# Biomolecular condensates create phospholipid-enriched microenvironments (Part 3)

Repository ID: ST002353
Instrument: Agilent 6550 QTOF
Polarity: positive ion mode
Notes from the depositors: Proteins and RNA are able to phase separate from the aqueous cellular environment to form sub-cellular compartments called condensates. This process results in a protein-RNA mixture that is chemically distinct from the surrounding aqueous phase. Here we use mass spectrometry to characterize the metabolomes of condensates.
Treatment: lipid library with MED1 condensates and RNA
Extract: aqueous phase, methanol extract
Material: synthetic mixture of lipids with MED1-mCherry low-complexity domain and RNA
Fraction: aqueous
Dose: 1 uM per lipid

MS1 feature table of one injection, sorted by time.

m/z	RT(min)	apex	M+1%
148.097	8.83	6.1e3	-
241.181	8.84	1.7e4	-
145.097	8.84	9.9e3	-
327.079	8.84	7.4e3	-
213.185	8.86	2.2e4	-
206.079	8.86	2.1e4	-
60.053	8.86	1.8e4	-
190.091	8.86	1.7e4	-
213.149	8.86	1.5e4	-
216.159	8.86	1.0e4	-
356.243	8.86	8.8e3	-
211.170	8.86	7.3e3	-
309.279	8.86	6.4e3	-
353.304	8.86	6.3e3	-
255.194	8.88	1.7e4	-
287.231	8.88	1.3e4	-
200.129	8.88	1.2e4	-
183.102	8.88	1.0e4	-
202.180	8.88	9.6e3	-
226.076	8.88	9.6e3	-
303.199	8.88	8.8e3	-
155.079	8.88	8.7e3	-
199.097	8.88	8.2e3	-
242.218	8.88	6.4e3	-
292.225	8.88	5.8e3	-
122.094	8.89	2.3e4	-
249.221	8.89	2.1e4	28
279.193	8.89	9.5e3	-
634.076	8.89	7.9e3	-
333.315	8.89	6.8e3	-
372.318	8.89	6.7e3	-
314.239	8.89	5.9e3	-
353.233	8.91	2.3e4	-
222.148	8.91	1.6e4	-
257.211	8.91	1.3e4	-
376.212	8.91	1.0e4	-
273.209	8.91	9.6e3	-
167.080	8.91	9.4e3	-
95.085	8.91	8.9e3	-
308.188	8.91	8.8e3	-
612.093	8.91	8.0e3	-
317.283	8.91	7.9e3	-
406.235	8.91	7.7e3	-
302.126	8.91	7.2e3	-
261.166	8.91	6.9e3	-
339.229	8.91	6.6e3	-
298.203	8.91	6.5e3	-
426.213	8.93	3.6e4	26
279.160	8.93	3.0e4	-
255.232	8.93	2.1e4	-
283.224	8.93	1.9e4	-
236.130	8.93	1.1e4	-
444.224	8.93	1.1e4	-
313.146	8.93	9.4e3	-
301.240	8.93	9.2e3	-
275.255	8.93	8.4e3	-
336.233	8.93	6.6e3	-
287.191	8.93	6.0e3	-
215.067	8.94	2.5e4	-
410.220	8.94	2.4e4	28
224.128	8.94	2.3e4	-
297.241	8.94	1.7e4	-
143.118	8.94	1.6e4	-
391.284	8.94	1.5e4	-
212.022	8.94	9.7e3	-
359.184	8.94	9.4e3	-
254.145	8.94	8.0e3	-
125.070	8.94	8.0e3	-
239.200	8.94	7.6e3	-
278.259	8.94	7.2e3	-
813.574	8.94	7.2e3	98
458.240	8.94	6.8e3	-
301.142	8.94	6.6e3	-
309.171	8.96	2.0e4	-
226.189	8.96	1.9e4	-
341.197	8.96	1.4e4	-
412.234	8.96	1.3e4	-
341.270	8.96	9.2e3	-
347.231	8.96	9.1e3	-
104.070	8.96	9.0e3	-
343.289	8.96	8.5e3	-
299.161	8.96	8.3e3	-
396.241	8.96	7.8e3	-
365.243	8.96	7.2e3	-
371.002	8.96	7.0e3	-
137.096	8.96	6.4e3	-
444.257	8.96	6.0e3	-
183.138	8.96	5.4e3	-
120.065	8.97	4.1e4	-
271.192	8.97	1.4e4	-
426.288	8.97	9.8e3	-
238.179	8.97	7.7e3	-
61.039	8.97	7.1e3	-
216.125	8.97	7.0e3	-
244.192	8.97	6.6e3	-
280.257	8.97	5.9e3	-
363.227	8.97	5.4e3	-
323.185	8.99	1.8e4	-
205.159	8.99	1.3e4	-
201.112	8.99	6.4e3	-
214.185	8.99	5.9e3	-
149.023	9.01	3.6e4	-
740.464	9.01	3.3e4	35
219.100	9.01	2.8e4	-
276.193	9.01	1.4e4	-
229.144	9.01	1.1e4	-
430.248	9.01	8.7e3	-
172.097	9.01	8.5e3	-
339.289	9.01	7.5e3	-
179.108	9.01	6.8e3	-
295.261	9.01	6.4e3	-
363.362	9.01	6.4e3	-
289.142	9.01	6.4e3	-
249.185	9.02	1.3e4	-
379.250	9.02	1.1e4	-
247.226	9.02	8.3e3	-
233.190	9.02	7.4e3	-
270.248	9.02	7.2e3	-
647.102	9.02	6.7e3	-
328.287	9.02	6.6e3	-
166.091	9.02	6.5e3	-
378.990	9.02	6.1e3	-
157.058	9.02	5.5e3	-
256.234	9.02	5.4e3	-
269.247	9.04	2.2e4	-
713.012	9.04	1.6e4	-
265.180	9.04	1.4e4	-
711.013	9.04	1.4e4	45
709.016	9.04	1.3e4	-
176.103	9.04	1.1e4	-
301.241	9.04	1.0e4	-
64.015	9.04	9.8e3	-
296.202	9.04	8.5e3	-
301.212	9.04	8.0e3	-
267.230	9.04	8.0e3	-
278.209	9.04	7.7e3	-
329.273	9.04	7.6e3	-
141.091	9.04	7.5e3	-
234.185	9.04	7.5e3	-
459.269	9.04	7.3e3	-
208.130	9.04	7.3e3	-
715.011	9.04	7.3e3	-
337.221	9.04	6.8e3	-
316.212	9.04	6.7e3	-
330.268	9.04	6.1e3	-
119.087	9.04	5.7e3	-
356.319	9.04	5.5e3	-
313.195	9.06	2.0e4	-
335.148	9.06	1.3e4	-
376.993	9.06	9.9e3	-
308.186	9.06	9.7e3	-
316.177	9.06	9.1e3	-
178.107	9.06	8.7e3	-
285.135	9.06	7.0e3	-
355.238	9.06	6.8e3	-
281.210	9.06	6.7e3	-
316.254	9.06	6.3e3	-
192.102	9.06	5.6e3	-
309.240	9.06	5.1e3	-
328.253	9.06	5.0e3	-
165.055	9.07	1.9e4	-
253.044	9.07	1.9e4	-
364.099	9.07	1.8e4	-
313.273	9.07	1.5e4	-
922.010	9.07	1.1e4	-
300.256	9.07	7.3e3	-
336.329	9.07	7.0e3	-
363.251	9.07	6.4e3	-
331.299	9.07	5.2e3	-
358.300	9.07	5.1e3	-
402.233	9.09	1.9e4	-
207.173	9.09	5.6e3	-
233.115	9.09	5.1e3	-
208.169	9.11	1.9e4	-
255.158	9.11	1.0e4	-
297.210	9.11	6.1e3	-
354.230	9.12	2.1e4	-
703.022	9.12	1.7e4	54
267.124	9.12	1.6e4	-
251.130	9.12	1.1e4	-
707.018	9.12	1.1e4	-
314.272	9.12	9.5e3	-
286.239	9.12	7.5e3	-
289.114	9.12	6.5e3	-
263.125	9.12	6.0e3	-
214.120	9.12	5.9e3	-
250.223	9.12	5.6e3	-
275.122	9.12	5.6e3	-
284.227	9.12	5.0e3	-
350.058	9.14	1.6e4	-
188.075	9.14	9.3e3	-
287.230	9.14	9.2e3	-
287.190	9.14	5.8e3	-
253.144	9.16	1.7e4	-
119.039	9.16	1.2e4	-
346.332	9.16	9.8e3	-
575.549	9.16	7.5e3	-
399.107	9.17	2.5e4	-
235.059	9.17	1.7e4	-
197.154	9.17	1.7e4	-
215.128	9.17	1.3e4	-
371.258	9.17	7.6e3	-
329.258	9.17	7.1e3	-
347.331	9.17	6.1e3	-
342.302	9.17	6.1e3	-
258.243	9.17	5.9e3	-
139.111	9.17	5.9e3	-
191.143	9.17	5.9e3	-
796.992	9.17	5.3e3	-
344.241	9.17	5.2e3	-
353.012	9.19	3.2e4	-
701.021	9.19	1.8e4	52
355.288	9.19	8.3e3	-
794.996	9.19	8.2e3	-
208.133	9.19	7.5e3	-
344.208	9.19	7.2e3	-
523.023	9.19	6.7e3	-
706.453	9.19	6.5e3	-
525.020	9.19	5.6e3	-
318.226	9.19	5.5e3	-
262.250	9.19	5.1e3	-
643.105	9.19	5.0e3	-
238.151	9.21	4.0e4	-
255.123	9.21	3.4e4	-
220.170	9.21	2.0e4	-
641.108	9.21	1.1e4	-
1047.034	9.21	9.8e3	58
412.276	9.21	8.5e3	-
573.535	9.21	8.0e3	-
119.051	9.21	7.5e3	-
1045.037	9.21	7.5e3	-
343.240	9.21	6.6e3	-
240.163	9.21	5.7e3	-
230.142	9.21	5.4e3	-
346.259	9.21	5.2e3	-
374.291	9.21	4.7e3	-
427.377	9.21	4.6e3	-
272.190	9.21	4.4e3	-
72.044	9.22	2.0e4	-
559.520	9.22	1.7e4	43
239.126	9.22	1.3e4	-
328.212	9.22	1.2e4	-
524.022	9.22	9.0e3	-
300.217	9.22	4.7e3	-
323.296	9.22	4.4e3	-
674.463	9.24	2.9e4	45
371.001	9.24	2.1e4	-
239.163	9.24	1.9e4	-
276.192	9.24	1.4e4	-
139.087	9.24	1.1e4	-
721.006	9.24	1.0e4	-
97.074	9.24	8.0e3	-
561.534	9.24	7.4e3	-
329.273	9.24	6.7e3	-
268.164	9.24	6.1e3	-
369.302	9.24	6.1e3	-
337.212	9.24	6.0e3	-
329.233	9.24	5.8e3	-
274.202	9.24	5.6e3	-
344.281	9.24	5.2e3	-
547.519	9.26	2.6e4	41
262.180	9.26	1.6e4	-
185.154	9.26	1.2e4	-
327.289	9.26	1.1e4	-
253.179	9.26	1.0e4	-
264.196	9.26	9.4e3	-
287.223	9.26	9.2e3	-
185.119	9.26	7.9e3	-
147.077	9.26	7.5e3	-
395.257	9.26	6.2e3	-
127.084	9.26	4.9e3	-
318.301	9.27	2.6e4	-
368.254	9.27	2.5e4	-
150.076	9.27	2.4e4	-
533.503	9.27	1.9e4	-
190.075	9.27	1.8e4	-
102.091	9.27	1.8e4	-
370.255	9.27	1.5e4	-
334.173	9.27	1.3e4	-
283.199	9.27	1.3e4	-
719.010	9.27	1.2e4	-
249.073	9.27	1.1e4	-
411.285	9.27	7.3e3	-
301.144	9.27	5.7e3	-
369.241	9.29	3.4e4	-
545.504	9.29	2.8e4	37
262.106	9.29	1.2e4	-
188.128	9.29	9.1e3	-
372.996	9.29	7.8e3	-
242.178	9.29	7.0e3	-
192.104	9.29	5.1e3	-
106.049	9.30	3.9e4	-
210.133	9.30	2.2e4	-
348.186	9.30	1.4e4	-
332.110	9.30	1.3e4	-
263.121	9.30	7.7e3	-
382.225	9.30	6.8e3	-
335.233	9.32	2.5e4	-
86.060	9.32	1.8e4	-
473.265	9.32	1.5e4	-
510.319	9.36	3.5e4	-
505.472	9.36	3.2e4	-
354.012	9.40	3.1e4	-
124.086	9.40	2.1e4	-
660.118	9.47	2.8e4	-
655.124	9.50	3.5e4	-
360.363	9.69	4.5e4	-
342.336	9.70	3.2e4	-
312.326	9.70	2.7e4	-
209.118	9.73	2.4e4	-
323.135	9.75	3.6e4	-
284.295	9.75	3.4e4	-
219.138	9.75	2.0e4	-
314.306	9.80	2.9e4	-
226.152	9.80	2.9e4	-
132.102	9.80	1.7e4	-
191.103	9.82	2.6e4	-
208.119	9.82	1.8e4	-
296.206	9.85	2.0e4	-
430.389	9.87	2.4e4	-
159.076	9.88	3.9e4	-
370.091	9.88	3.2e4	-
165.113	9.88	1.3e4	-
350.167	9.90	4.2e4	-
246.109	9.90	3.1e4	-
247.093	9.90	3.0e4	-
186.087	9.90	2.7e4	-
286.274	9.90	1.9e4	-
305.299	9.90	1.7e4	-
428.374	9.92	1.5e4	-
244.206	9.93	3.6e4	-
316.100	9.93	1.2e4	-
637.136	9.97	2.7e4	-
402.358	9.97	2.6e4	-
228.232	9.98	2.1e4	-
230.248	10.02	4.4e4	-
262.180	10.02	4.2e4	-
346.022	10.02	4.2e4	-
254.175	10.02	1.4e4	-
124.086	10.03	4.2e4	-
214.180	10.05	3.6e4	-
137.096	10.07	2.2e4	-
226.179	10.10	2.6e4	-
242.284	10.12	4.4e4	-
371.048	10.12	3.2e4	-
222.116	10.12	2.6e4	-
312.190	10.12	2.5e4	-
224.128	10.12	1.6e4	-
326.205	10.13	2.9e4	-
237.221	10.13	2.7e4	-
291.130	10.13	2.2e4	-
185.056	10.13	1.9e4	-
227.206	10.13	1.4e4	-
312.362	10.15	1.7e4	-
309.254	10.16	2.8e4	-
339.211	10.16	1.7e4	-
219.099	10.16	1.6e4	-
260.166	10.16	1.6e4	-
482.308	10.16	1.5e4	-
181.170	10.18	2.1e4	-
473.265	10.18	2.1e4	-
283.205	10.18	1.9e4	-
139.087	10.18	1.7e4	-
317.057	10.18	1.3e4	-
335.121	10.20	4.1e4	-
257.933	10.21	3.8e4	-
302.197	10.21	2.7e4	-
354.984	10.21	2.1e4	-
367.094	10.21	1.8e4	-
209.192	10.21	1.4e4	-
213.194	10.23	2.3e4	-
366.170	10.23	2.0e4	-
211.181	10.23	2.0e4	-
412.281	10.23	1.7e4	-
461.359	10.23	1.5e4	-
116.070	10.23	1.5e4	-
249.074	10.25	2.0e4	-
170.092	10.27	2.1e4	-
141.066	10.27	1.6e4	-
167.154	10.28	3.1e4	-
199.178	10.28	1.9e4	-
316.083	10.31	3.0e4	-
825.088	10.31	1.5e4	-
353.225	10.33	3.4e4	-
182.190	10.33	2.6e4	-
281.221	10.33	1.5e4	-
153.138	10.35	2.5e4	-
371.075	10.36	2.6e4	-
143.082	10.36	2.2e4	-
316.075	10.38	4.4e4	-
317.068	10.38	2.9e4	-
629.133	10.38	2.4e4	-
921.222	10.40	3.7e4	56
256.300	10.40	3.2e4	-
185.165	10.40	3.1e4	-
369.384	10.40	1.7e4	-
899.249	10.41	4.3e4	48
184.046	10.43	3.1e4	-
222.149	10.43	2.7e4	-
171.149	10.45	3.1e4	-
